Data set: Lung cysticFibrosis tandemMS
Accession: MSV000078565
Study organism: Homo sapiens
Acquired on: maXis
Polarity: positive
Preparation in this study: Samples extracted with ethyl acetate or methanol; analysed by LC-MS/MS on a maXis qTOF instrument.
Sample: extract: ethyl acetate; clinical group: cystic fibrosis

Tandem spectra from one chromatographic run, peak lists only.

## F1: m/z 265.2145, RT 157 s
<pre>
136.9435	31
160.0521	37
190.1572	33
198.1658	34
206.1717	68
207.1616	100
219.0078	43
221.9886	31
223.0302	29
229.8769	27
232.0963	35
235.1774	45
244.1802	66
244.9882	28
245.1921	38
253.1957	36
253.2748	29
263.2302	30
</pre>

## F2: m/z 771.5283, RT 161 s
<pre>
158.1148	51
276.0515	71
372.9391	55
453.2903	77
456.2815	76
468.8932	59
509.3374	53
529.8983	63
535.2424	51
551.4544	52
573.4094	70
590.7920	60
595.3970	70
613.4024	100
616.8768	51
689.4402	59
714.4766	56
769.0139	59
</pre>

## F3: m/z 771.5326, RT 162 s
<pre>
193.1424	39
221.1739	36
263.1266	36
276.0481	43
422.2526	44
481.3167	37
538.3351	49
573.4136	66
574.4174	40
584.4885	37
595.3886	99
596.3985	52
597.3849	67
613.3990	100
614.4019	47
651.3460	41
667.0681	41
753.2722	37
</pre>

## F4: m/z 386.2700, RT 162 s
<pre>
149.1374	27
153.1510	11
186.1442	19
258.9177	10
290.1463	11
298.0272	10
304.2109	85
304.7120	100
305.2119	20
305.7108	11
318.2257	10
348.0017	11
383.2093	12
383.2552	40
383.7598	45
383.9535	12
384.2601	12
384.7531	11
</pre>

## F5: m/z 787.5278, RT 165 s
<pre>
422.2834	37
438.2812	37
455.2247	33
517.0173	20
550.3403	55
568.3464	31
596.3738	29
597.3784	24
611.3868	23
612.3397	20
614.3835	100
615.3900	38
666.4131	27
682.4029	29
710.4434	48
711.4665	45
726.4421	95
769.4836	47
</pre>

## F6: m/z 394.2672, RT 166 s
<pre>
111.1194	6
115.0739	6
148.9893	5
169.1006	6
218.1570	6
233.1703	6
250.9276	6
270.8766	6
274.2003	5
308.2628	7
308.7043	10
314.1837	5
315.7111	7
316.7099	26
317.2086	100
317.7104	44
318.2121	15
345.2240	6
</pre>

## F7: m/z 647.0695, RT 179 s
<pre>
160.9747	7
231.1184	8
248.1058	10
266.7214	7
275.0329	8
292.0478	8
334.4058	9
336.9586	12
338.9590	13
353.9863	84
354.9880	8
355.9863	100
356.9828	35
357.9844	17
358.9822	12
490.0556	9
579.7901	8
631.4155	8
</pre>

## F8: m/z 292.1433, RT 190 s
<pre>
127.1087	24
145.0982	30
158.9771	63
160.9740	22
161.9504	24
200.0070	27
201.0269	26
217.1012	28
220.0867	24
223.0332	22
228.1368	25
237.7987	26
238.1087	22
275.0388	100
276.0434	31
276.0816	25
277.0335	65
290.0586	29
</pre>

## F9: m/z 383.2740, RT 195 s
<pre>
97.9807	11
107.0882	13
115.0737	18
169.1067	10
183.0641	11
186.1429	14
226.1099	11
233.1795	10
255.9127	11
283.1641	11
290.8722	13
304.2119	100
304.2521	13
304.7179	12
325.2155	12
332.1683	16
345.2168	11
381.2533	10
</pre>

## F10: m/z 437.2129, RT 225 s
<pre>
129.9890	70
143.0848	66
248.8927	74
304.1200	58
311.1406	59
328.0005	100
329.3097	82
334.6637	75
335.7455	54
341.9676	54
370.8405	63
377.3087	82
378.8986	58
380.8218	51
391.2820	47
394.7804	57
421.2190	59
435.2616	67
</pre>

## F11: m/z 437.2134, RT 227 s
<pre>
235.9002	95
238.0778	83
238.9965	90
262.9299	90
312.1100	97
312.1944	83
318.0569	81
331.8382	85
350.9027	83
368.9962	85
376.2815	85
376.8413	93
376.8954	100
382.4699	85
383.1004	93
389.4229	88
391.2310	100
397.1995	85
</pre>

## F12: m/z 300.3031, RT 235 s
<pre>
108.0828	8
115.0523	5
126.0923	6
132.1117	7
152.1458	6
162.9748	6
193.0789	6
199.0542	6
211.2027	6
215.0130	5
216.0967	6
252.2719	12
264.2671	9
267.8270	6
282.0101	6
282.2787	100
283.2820	33
297.2928	5
</pre>

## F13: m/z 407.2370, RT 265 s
<pre>
221.8847	74
252.0887	80
265.7408	91
272.8678	80
281.8465	83
331.1465	78
337.8633	97
339.2161	68
342.9728	84
347.1958	77
348.2080	100
351.8575	67
357.3534	84
363.2179	71
365.1412	67
369.8299	70
380.3912	71
405.0970	71
</pre>

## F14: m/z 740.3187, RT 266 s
<pre>
212.8336	7
216.9281	8
258.2028	7
353.2696	8
356.0577	100
357.0593	26
358.0540	48
358.1926	8
360.0533	25
361.0713	7
376.0656	9
407.2180	13
408.2264	10
420.0156	8
443.3053	7
550.2360	7
564.6750	7
626.7943	8
</pre>

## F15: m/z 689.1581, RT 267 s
<pre>
100.0474	8
115.0715	5
129.9823	6
226.9452	5
226.9692	9
271.0829	6
307.1566	6
331.0813	6
352.3690	7
356.0555	100
357.0599	21
357.2068	6
357.8124	5
358.0534	45
359.0594	5
437.1816	6
572.8262	6
651.2602	6
</pre>

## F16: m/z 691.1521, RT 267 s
<pre>
158.9640	8
229.0691	6
275.0444	7
287.0338	9
307.1426	7
307.1880	6
307.2472	7
309.2032	7
355.9520	7
356.0555	100
357.0588	40
358.0526	70
359.0569	13
360.0613	13
457.0192	6
517.0037	8
573.2072	6
579.8136	9
</pre>

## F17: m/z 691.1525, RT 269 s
<pre>
185.9205	9
220.9346	7
244.8917	7
279.1610	8
355.9297	7
356.0586	100
357.0613	55
358.0544	83
358.1051	10
359.0594	18
360.0508	9
363.2333	8
374.0661	7
393.8880	8
398.2595	7
476.0201	7
478.2364	9
644.0760	7
</pre>

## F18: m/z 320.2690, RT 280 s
<pre>
105.0719	50
130.0435	45
132.0477	41
138.1428	41
180.1685	40
185.0561	42
220.8103	50
234.9388	42
257.1969	50
272.0961	44
274.8762	46
277.0927	42
283.9312	47
287.1013	44
301.2129	56
303.2362	51
313.6656	49
318.2402	100
</pre>

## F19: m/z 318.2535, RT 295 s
<pre>
116.9679	38
129.8734	65
137.0924	48
154.9784	50
208.9592	67
244.0609	77
269.9212	70
275.0476	55
282.2874	59
290.9433	40
316.1109	100
316.2194	75
316.3278	51
</pre>

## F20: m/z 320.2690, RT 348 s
<pre>
127.0549	40
168.9387	32
226.9634	27
232.9064	37
233.9307	26
239.2183	43
261.1494	30
271.9224	40
278.6960	33
283.2446	40
286.9633	33
289.7775	30
294.2549	37
295.0916	29
300.1078	34
318.0183	35
318.1673	31
318.2416	100
</pre>

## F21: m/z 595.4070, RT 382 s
<pre>
215.0863	68
291.2324	72
314.6816	68
322.8797	89
329.8847	65
337.2059	89
375.2024	70
379.3139	73
395.3269	100
509.7965	68
510.3177	79
517.3799	66
528.8236	65
532.8022	69
539.3893	72
576.1412	77
592.3539	72
593.8339	66
</pre>

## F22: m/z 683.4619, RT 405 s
<pre>
235.1404	74
288.9181	75
352.2408	71
353.2403	73
383.2609	100
453.5263	73
491.7796	78
523.9990	88
606.7755	73
610.7761	84
625.3020	79
632.7566	78
641.7211	74
647.4793	90
653.3649	75
659.6604	81
660.8412	84
681.0103	89
</pre>

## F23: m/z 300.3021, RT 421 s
<pre>
97.1064	49
176.0560	38
179.0063	29
179.1368	43
193.0820	49
195.1192	27
239.2364	88
258.1488	41
264.9213	43
279.7899	38
282.2786	29
283.1677	32
283.2651	100
284.2646	49
297.3070	34
</pre>

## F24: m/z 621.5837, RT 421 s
<pre>
113.8945	7
167.9885	9
226.9515	7
274.1942	8
282.9100	8
295.1871	8
303.0045	7
322.2711	100
323.2705	35
377.9395	7
456.7944	8
467.2541	8
526.2281	7
537.5149	8
562.8383	7
575.5252	8
619.3998	11
619.4437	9
</pre>

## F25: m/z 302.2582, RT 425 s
<pre>
125.0915	29
157.1036	38
195.0749	39
196.2409	27
199.1613	31
221.8022	35
249.2575	30
252.1493	39
259.9004	44
264.0738	31
265.2097	27
265.2486	40
267.8959	41
282.2805	34
282.9938	34
283.2583	28
289.0433	37
300.2881	100
</pre>

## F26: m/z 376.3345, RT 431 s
<pre>
107.1357	79
149.0309	73
150.1697	72
152.1902	72
154.9862	71
201.1540	87
249.0816	75
252.8985	99
258.8943	80
287.2399	71
291.1645	75
309.1407	80
311.1694	80
315.7307	100
331.2593	76
334.1369	73
361.3365	72
369.3296	71
</pre>

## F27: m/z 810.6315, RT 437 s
<pre>
97.0986	9
146.9808	21
158.9668	8
184.0729	100
199.1443	8
291.2323	8
359.1689	10
394.3267	8
437.4401	8
440.9674	9
467.3014	9
473.8743	8
629.8471	10
668.6274	8
718.7491	9
727.0563	9
741.4227	9
776.3538	11
</pre>

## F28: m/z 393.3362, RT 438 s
<pre>
177.1083	64
203.1398	63
249.1162	77
262.2535	100
263.2274	60
276.1876	71
277.1865	60
292.8644	70
295.2013	60
308.9520	60
310.8046	58
331.2051	67
349.8459	71
379.2327	73
381.2578	75
390.7637	59
391.2358	58
391.7711	60
</pre>

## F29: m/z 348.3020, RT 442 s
<pre>
135.9489	51
147.9641	59
151.0975	51
197.8941	63
241.1627	49
261.9151	55
275.0810	41
279.1379	100
280.8657	51
289.1175	45
290.2484	62
302.9628	58
304.7002	58
332.4006	93
346.0751	49
346.1454	41
</pre>

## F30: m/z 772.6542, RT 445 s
<pre>
120.0194	10
146.9856	13
158.1275	10
170.0887	11
184.0722	100
185.0767	20
226.9484	11
305.8681	11
337.3226	14
340.2888	17
406.1392	11
419.2498	10
433.2267	10
445.2663	16
445.3774	11
599.4950	10
769.4454	10
769.5073	12
</pre>
